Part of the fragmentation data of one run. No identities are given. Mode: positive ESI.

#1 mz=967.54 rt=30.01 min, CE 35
MAJOR (>20%): 443.07, 443.73, 620.48, 621.27, 628.89, 639.84, 640.46, 641.08, 658.52, 805.16, 820.11, 820.85, 821.57, 822.69, 904.94, 907.55, 922.40, 923.50

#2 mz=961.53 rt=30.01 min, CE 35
MAJOR (>20%): 657.53, 861.56, 901.49, 903.56 | MINOR (<20%): 599.39, 619.40, 637.49, 656.89, 658.55, 699.45, 819.38, 843.58, 887.63, 902.55, 904.50, 905.51, 919.67, 945.57

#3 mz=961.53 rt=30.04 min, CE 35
MAJOR (>20%): 459.39, 617.38, 635.10, 814.38, 815.28 | MINOR (<20%): 421.41, 441.38, 457.28, 458.78, 599.25, 615.23, 616.66, 623.24, 633.17, 634.45, 652.80, 799.20, 813.15

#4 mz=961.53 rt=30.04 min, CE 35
MAJOR (>20%): 655.42, 656.55, 657.60, 899.49, 900.60, 901.56, 902.65, 903.66 | MINOR (<20%): 637.59, 831.26, 859.55, 860.60, 885.54, 904.55, 905.51, 943.50, 944.51, 945.57

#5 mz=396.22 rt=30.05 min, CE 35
MAJOR (>20%): 230.95, 343.04, 360.89 | MINOR (<20%): 126.94, 213.06, 239.10, 248.52, 249.12, 266.06, 359.98, 377.29, 378.29

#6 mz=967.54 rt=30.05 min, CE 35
MAJOR (>20%): 443.47, 582.99, 621.45, 657.47, 658.49, 659.41, 701.87, 820.41, 821.36, 902.73, 904.60, 906.44, 909.76, 922.58, 923.60, 945.23 | MINOR (<20%): 463.48, 937.45

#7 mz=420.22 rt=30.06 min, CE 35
MAJOR (>20%): 137.18, 231.06, 248.48, 249.17, 284.09 | MINOR (<20%): 126.95, 144.97, 154.11, 230.26, 266.11, 338.61, 349.35, 356.18, 357.24, 375.68, 376.37, 401.71, 402.44

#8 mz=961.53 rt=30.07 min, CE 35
MAJOR (>20%): 459.40, 617.25, 635.03, 813.26, 814.53, 815.25, 828.15 | MINOR (<20%): 439.33, 441.36, 458.76, 616.33, 623.22, 633.08, 634.18, 653.13, 655.46, 899.52, 901.51

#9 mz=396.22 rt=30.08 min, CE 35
MAJOR (>20%): 231.03, 248.98, 343.12, 360.97 | MINOR (<20%): 127.08, 213.07, 239.11, 266.06, 360.29, 377.34, 378.36

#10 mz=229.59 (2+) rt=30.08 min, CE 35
MAJOR (>20%): 209.08, 217.85 | MINOR (<20%): 148.15, 211.07, 217.15, 229.44

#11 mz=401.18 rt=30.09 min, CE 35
MAJOR (>20%): 357.28 | MINOR (<20%): 271.22, 315.26

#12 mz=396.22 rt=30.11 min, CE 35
MAJOR (>20%): 231.04, 247.09, 249.01, 343.02, 361.01 | MINOR (<20%): 127.00, 213.09, 228.99, 232.14, 239.00, 248.32, 266.11, 344.12, 360.23, 362.03, 377.20, 378.42, 379.36

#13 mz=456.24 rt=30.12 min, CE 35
MAJOR (>20%): 230.94, 248.92, 289.25, 290.09, 348.27, 348.98 | MINOR (<20%): 144.96, 167.09, 213.01, 295.15, 307.06, 313.01, 324.15, 331.07, 364.96, 368.15, 382.83, 438.42

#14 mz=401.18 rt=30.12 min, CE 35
MAJOR (>20%): 357.32 | MINOR (<20%): 227.24, 271.05, 315.29, 383.26

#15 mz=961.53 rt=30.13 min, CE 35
MAJOR (>20%): 637.47, 655.49, 899.61, 901.49 | MINOR (<20%): 597.34, 634.81, 656.52, 697.55, 817.61, 829.43, 830.25, 859.39, 873.21, 900.52, 903.30, 904.46, 917.70, 943.56

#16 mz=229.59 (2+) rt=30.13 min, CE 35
MAJOR (>20%): 209.10, 217.69 | MINOR (<20%): 148.18, 211.12, 216.87, 229.37

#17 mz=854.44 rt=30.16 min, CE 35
MAJOR (>20%): 487.20, 501.13, 515.21, 571.09 | MINOR (<20%): 279.01, 307.03, 323.23, 337.18, 455.44, 469.09, 588.88, 589.49, 679.39, 768.25, 783.24, 810.38, 836.53

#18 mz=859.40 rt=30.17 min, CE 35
MAJOR (>20%): 815.47 | MINOR (<20%): 593.47, 611.45, 653.57, 773.48, 841.37

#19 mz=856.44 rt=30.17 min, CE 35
MAJOR (>20%): 501.19, 515.19, 571.13, 572.17 | MINOR (<20%): 275.39, 278.92, 455.27, 487.21, 488.26, 502.19, 503.22, 516.30, 517.24, 573.22, 590.22, 591.25, 770.36, 811.13

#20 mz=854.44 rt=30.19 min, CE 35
MAJOR (>20%): 487.17, 501.24, 515.16, 571.15, 572.23, 589.16 | MINOR (<20%): 275.28, 279.16, 323.08, 439.23, 502.33, 516.24, 570.51, 590.34, 768.24, 835.20, 836.18, 837.28

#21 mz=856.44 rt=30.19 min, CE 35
MAJOR (>20%): 501.16, 515.20, 571.09, 572.10, 591.26 | MINOR (<20%): 275.28, 279.07, 323.07, 455.31, 469.19, 487.25, 488.34, 502.25, 503.35, 516.19, 517.13, 573.21, 590.35

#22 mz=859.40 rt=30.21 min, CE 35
MAJOR (>20%): 815.50 | MINOR (<20%): 593.44, 611.42, 773.45, 841.60

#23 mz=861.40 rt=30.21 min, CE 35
MAJOR (>20%): 816.59, 817.50 | MINOR (<20%): 593.48, 612.56, 613.55, 774.44, 775.61, 815.83, 843.55

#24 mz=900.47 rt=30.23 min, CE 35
MAJOR (>20%): 545.27, 559.16, 615.15, 616.19 | MINOR (<20%): 279.14, 323.16, 499.35, 513.10, 531.20, 532.29, 546.23, 560.22, 569.04, 617.13, 633.19, 635.26, 855.47

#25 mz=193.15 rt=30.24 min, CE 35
MAJOR (>20%): 133.12 | MINOR (<20%): 107.09, 109.07, 119.04, 121.08, 135.10, 137.19, 139.11, 147.09, 149.27, 151.16, 161.08, 163.20, 165.18, 173.08, 175.12

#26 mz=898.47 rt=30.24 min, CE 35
MAJOR (>20%): 545.14, 559.13, 615.32 | MINOR (<20%): 275.34, 279.08, 323.17, 367.09, 499.34, 513.21, 531.26, 614.72, 632.73, 633.38, 812.42, 849.96, 853.51, 854.36, 880.20

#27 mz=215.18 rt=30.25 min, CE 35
MAJOR (>20%): 119.04, 135.15, 175.14, 194.61, 195.26, 197.10 | MINOR (<20%): 74.03, 76.93, 109.18, 116.11, 159.21, 169.19, 171.16, 173.18, 187.09, 198.18, 203.11, 205.94

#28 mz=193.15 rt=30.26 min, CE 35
MAJOR (>20%): 133.08 | MINOR (<20%): 109.12, 119.07, 121.16, 134.14, 135.09, 139.15, 147.17, 149.17, 163.11, 173.16, 174.15, 175.17

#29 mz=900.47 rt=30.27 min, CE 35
MAJOR (>20%): 545.20, 559.17, 615.08, 616.16, 635.35 | MINOR (<20%): 275.16, 279.05, 499.38, 513.24, 531.18, 532.11, 546.15, 560.15, 617.26, 633.07, 634.46, 814.52, 856.37

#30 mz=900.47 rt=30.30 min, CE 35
MAJOR (>20%): 545.22, 559.15, 615.17, 616.28, 633.17, 634.40, 635.23 | MINOR (<20%): 275.17, 319.07, 439.18, 483.19, 505.14, 531.18, 546.28, 560.22, 614.57, 636.23, 855.25

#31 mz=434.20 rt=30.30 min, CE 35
MAJOR (>20%): 381.15, 399.04 | MINOR (<20%): 151.09, 169.06, 231.13, 248.90, 259.14, 277.11, 295.15, 335.00, 353.30, 363.04, 371.26, 416.30, 416.99, 425.18

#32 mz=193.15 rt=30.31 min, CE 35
MAJOR (>20%): 133.06, 173.09, 175.13 | MINOR (<20%): 107.01, 109.05, 119.02, 121.16, 123.03, 135.08, 137.01, 139.13, 146.18, 147.12, 149.10, 151.19, 161.12, 163.23, 165.20

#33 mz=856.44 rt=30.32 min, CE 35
MAJOR (>20%): 571.20, 590.23, 591.29 | MINOR (<20%): 257.42, 275.29, 277.26, 289.27, 319.16, 395.42, 439.32, 461.24, 501.21, 515.17, 572.25, 589.08, 770.60, 838.36, 839.00

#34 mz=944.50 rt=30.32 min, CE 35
MAJOR (>20%): 589.16, 603.11, 659.15 | MINOR (<20%): 275.25, 293.23, 319.20, 323.06, 367.00, 543.22, 557.18, 575.26, 590.40, 604.04, 660.23, 661.31, 679.02, 858.48, 900.49

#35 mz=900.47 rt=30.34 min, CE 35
MAJOR (>20%): 545.22, 615.20, 633.23, 634.33, 635.27 | MINOR (<20%): 275.31, 319.13, 322.99, 439.37, 483.28, 505.26, 513.23, 531.14, 559.19, 616.15, 636.25, 854.43, 856.43

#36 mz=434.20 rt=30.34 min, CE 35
MAJOR (>20%): 381.12, 399.07 | MINOR (<20%): 151.02, 169.06, 231.07, 248.55, 249.19, 259.06, 277.13, 295.31, 335.26, 353.32, 363.23, 371.21, 388.85, 416.43, 417.13

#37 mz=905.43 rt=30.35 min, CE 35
MAJOR (>20%): 860.73, 861.53 | MINOR (<20%): 657.61, 818.54, 819.55, 859.89

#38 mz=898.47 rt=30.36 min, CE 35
MAJOR (>20%): 615.18, 633.27 | MINOR (<20%): 275.34, 279.08, 289.15, 319.26, 323.12, 395.32, 483.22, 505.22, 513.33, 545.29, 557.35, 559.15, 812.35, 849.57, 854.21, 880.45

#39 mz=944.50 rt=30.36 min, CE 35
MAJOR (>20%): 589.12, 603.25, 659.15, 679.15 | MINOR (<20%): 275.38, 319.11, 323.27, 367.09, 439.35, 455.10, 483.31, 549.24, 575.20, 589.94, 613.30, 660.32, 677.42, 900.43

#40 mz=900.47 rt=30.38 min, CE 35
MAJOR (>20%): 615.19, 633.25, 634.46, 635.26 | MINOR (<20%): 275.29, 289.29, 319.13, 323.12, 395.41, 439.35, 483.40, 505.19, 545.27, 557.28, 559.16, 616.27, 636.33, 855.47

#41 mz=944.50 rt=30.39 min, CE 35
MAJOR (>20%): 589.28, 659.15, 679.29 | MINOR (<20%): 275.28, 319.12, 323.13, 367.00, 439.30, 527.37, 549.23, 575.31, 603.35, 660.12, 677.24, 678.25, 858.30, 900.19, 926.01

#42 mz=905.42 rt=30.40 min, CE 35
MAJOR (>20%): 860.70, 861.55 | MINOR (<20%): 657.56, 819.53, 859.56

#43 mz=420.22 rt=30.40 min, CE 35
MAJOR (>20%): 137.14, 230.95, 248.94, 284.18 | MINOR (<20%): 126.92, 144.96, 154.09, 171.19, 263.29, 266.16, 338.68, 339.40, 349.28, 357.10, 367.06, 374.87, 385.21, 402.15

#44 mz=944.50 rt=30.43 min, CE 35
MAJOR (>20%): 679.19 | MINOR (<20%): 275.28, 319.20, 323.26, 367.15, 395.17, 483.36, 527.03, 549.20, 557.48, 589.25, 601.25, 603.16, 659.30, 660.42, 677.47, 898.80, 900.40

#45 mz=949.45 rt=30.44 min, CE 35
MAJOR (>20%): 905.52 | MINOR (<20%): 701.60, 863.53, 904.73

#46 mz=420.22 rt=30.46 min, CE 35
MAJOR (>20%): 137.05, 231.14, 249.07, 284.07, 357.42 | MINOR (<20%): 127.09, 153.87, 230.54, 248.35, 265.97, 338.76, 339.56, 356.58, 367.13, 385.22, 401.41, 402.45, 403.22

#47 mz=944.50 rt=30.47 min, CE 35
MAJOR (>20%): 659.19, 678.63, 679.27 | MINOR (<20%): 275.22, 319.08, 409.25, 549.12, 589.29, 613.02, 659.98, 858.61, 881.44, 896.87, 897.75, 899.53, 900.32, 926.02, 926.73

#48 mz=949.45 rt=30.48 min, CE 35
MAJOR (>20%): 905.51 | MINOR (<20%): 701.58, 863.57, 931.50

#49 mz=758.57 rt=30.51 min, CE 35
MAJOR (>20%): 714.46, 715.58 | MINOR (<20%): 275.31, 478.58, 571.53, 672.66, 673.43, 694.65, 698.20, 710.15, 726.20, 738.58, 740.37

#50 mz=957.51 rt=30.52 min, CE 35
MAJOR (>20%): 321.25, 631.02, 681.45, 781.71, 825.55, 826.24, 869.06, 892.67, 899.36, 913.60, 925.51, 938.80, 939.82 | MINOR (<20%): 531.48, 795.45, 881.59, 894.27, 921.01

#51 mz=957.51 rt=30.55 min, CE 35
MAJOR (>20%): 499.21, 528.50, 647.52, 774.23, 781.46, 826.30, 903.01, 909.33, 913.28, 937.57, 939.51, 941.57 | MINOR (<20%): 575.43, 576.97, 637.34, 780.67, 871.38, 925.37

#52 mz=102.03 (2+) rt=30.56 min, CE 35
MAJOR (>20%): 59.92, 81.80, 90.75 | MINOR (<20%): 75.03, 85.03, 85.91, 111.24

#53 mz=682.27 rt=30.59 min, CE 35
MAJOR (>20%): 559.24, 650.05 | MINOR (<20%): 618.04, 663.75

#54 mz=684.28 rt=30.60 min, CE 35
MAJOR (>20%): 561.32, 652.07 | MINOR (<20%): 560.65, 620.35, 640.18, 665.56, 666.64

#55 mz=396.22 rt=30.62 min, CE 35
MAJOR (>20%): 248.97, 378.68 | MINOR (<20%): 127.09, 144.99, 231.13, 337.25, 377.26, 377.95

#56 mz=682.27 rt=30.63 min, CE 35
MAJOR (>20%): 559.22, 650.03 | MINOR (<20%): 558.59, 617.86, 661.94, 663.78, 664.59

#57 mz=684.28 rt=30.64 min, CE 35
MAJOR (>20%): 560.80, 561.40, 652.12 | MINOR (<20%): 435.35, 597.61, 620.24, 640.07, 661.60, 666.29, 673.93

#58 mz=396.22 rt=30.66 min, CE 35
MAJOR (>20%): 249.05, 378.66 | MINOR (<20%): 127.09, 144.95, 230.98, 337.27, 377.27

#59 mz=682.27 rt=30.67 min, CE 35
MAJOR (>20%): 559.36, 650.12 | MINOR (<20%): 378.49, 418.37, 479.22, 480.43, 538.32, 539.51, 558.61, 618.14, 621.25, 622.58, 638.49, 661.38, 663.45, 664.42

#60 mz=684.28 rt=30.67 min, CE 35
MAJOR (>20%): 561.31, 652.00 | MINOR (<20%): 341.28, 355.34, 429.18, 557.29, 559.38, 560.64, 586.07, 619.99, 623.71, 632.62, 636.44, 638.40, 640.56, 665.06, 666.37, 675.77

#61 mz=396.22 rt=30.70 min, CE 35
MAJOR (>20%): 248.93, 378.28, 378.89 | MINOR (<20%): 127.07, 145.03, 231.08, 337.18, 377.31, 379.59, 387.14

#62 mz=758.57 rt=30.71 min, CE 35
MAJOR (>20%): 713.82, 714.55, 715.57, 740.23 | MINOR (<20%): 499.29, 515.58, 529.23, 541.15, 619.56, 656.06, 672.40, 673.42, 679.30, 712.80, 716.19, 722.09, 726.49, 738.80

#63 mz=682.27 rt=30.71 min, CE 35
MAJOR (>20%): 559.34, 650.03 | MINOR (<20%): 373.45, 388.91, 409.65, 480.41, 487.50, 522.43, 558.44, 618.27, 622.74, 632.17, 638.53, 641.53, 662.11, 664.54, 665.70, 668.63

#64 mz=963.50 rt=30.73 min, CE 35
MAJOR (>20%): 301.20, 459.46, 605.21, 617.31, 656.63, 657.47, 763.15, 787.23, 861.34, 900.62, 901.63, 902.92, 903.83, 904.54, 919.27, 935.08, 945.57 | MINOR (<20%): 949.10

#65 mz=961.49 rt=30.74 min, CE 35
MAJOR (>20%): 457.38, 603.14, 623.20, 655.45, 761.40, 763.30, 781.16, 799.86, 914.59, 917.31, 943.31 | MINOR (<20%): 479.10, 571.48, 582.97, 637.34, 656.60, 899.49, 903.51

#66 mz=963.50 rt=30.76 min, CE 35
MAJOR (>20%): 459.35, 603.18, 604.31, 605.21, 761.24, 762.23, 763.25, 781.03 | MINOR (<20%): 439.34, 457.38, 583.25, 585.28, 617.31, 623.20, 625.16, 760.54, 764.28, 782.91

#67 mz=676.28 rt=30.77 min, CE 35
MAJOR (>20%): 216.21, 482.11, 500.08, 553.49, 554.38, 644.35, 657.60 | MINOR (<20%): 233.95, 251.93, 391.85, 402.89, 545.06, 585.77, 632.34, 635.32, 643.44, 655.23, 658.61

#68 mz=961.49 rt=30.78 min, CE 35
MAJOR (>20%): 457.05, 602.72, 603.42, 605.19, 761.12, 917.38, 943.28, 944.51 | MINOR (<20%): 437.54, 439.46, 583.24, 623.12, 633.03, 763.23, 780.94, 783.24, 899.30, 901.63

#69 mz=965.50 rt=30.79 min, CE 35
MAJOR (>20%): 427.39, 439.22, 459.04, 605.12, 607.29, 617.33, 763.38, 764.67, 765.40, 847.09, 920.81, 921.42, 947.08 | MINOR (<20%): 573.32, 772.39, 877.38, 902.86, 948.05

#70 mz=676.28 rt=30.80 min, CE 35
MAJOR (>20%): 500.03 | MINOR (<20%): 216.09, 234.07, 251.40, 252.09, 368.29, 463.53, 464.17, 482.11, 585.55, 635.33, 658.19

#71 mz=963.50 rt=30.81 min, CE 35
MAJOR (>20%): 459.31, 605.16, 762.34, 763.29, 782.86, 919.62 | MINOR (<20%): 409.53, 439.28, 585.55, 603.16, 604.14, 617.30, 625.38, 761.28, 765.04, 781.22, 901.33, 931.20

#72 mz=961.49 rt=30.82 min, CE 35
MAJOR (>20%): 459.25, 603.15, 623.09, 761.20, 781.02, 917.59 | MINOR (<20%): 413.51, 439.34, 457.43, 571.48, 585.38, 605.19, 626.44, 762.91, 830.13, 898.49, 903.34, 941.53

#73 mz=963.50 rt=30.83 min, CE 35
MAJOR (>20%): 437.49, 458.73, 603.96, 606.22, 618.46, 626.08, 657.50, 762.44, 763.23, 764.16, 901.52, 905.68, 920.16, 945.66 | MINOR (<20%): 584.17, 585.73, 802.14, 879.59

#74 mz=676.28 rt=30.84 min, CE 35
MAJOR (>20%): 500.07 | MINOR (<20%): 216.17, 234.12, 251.32, 252.05, 464.23, 481.65, 482.26, 585.88, 619.99, 656.49, 657.59, 658.32

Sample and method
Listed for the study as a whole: Medicago truncatula, blank sample
Acquired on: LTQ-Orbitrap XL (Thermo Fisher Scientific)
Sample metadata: treatment: 18O-labeled; cultivar: Jemalong A17; tissue: shoot
Project: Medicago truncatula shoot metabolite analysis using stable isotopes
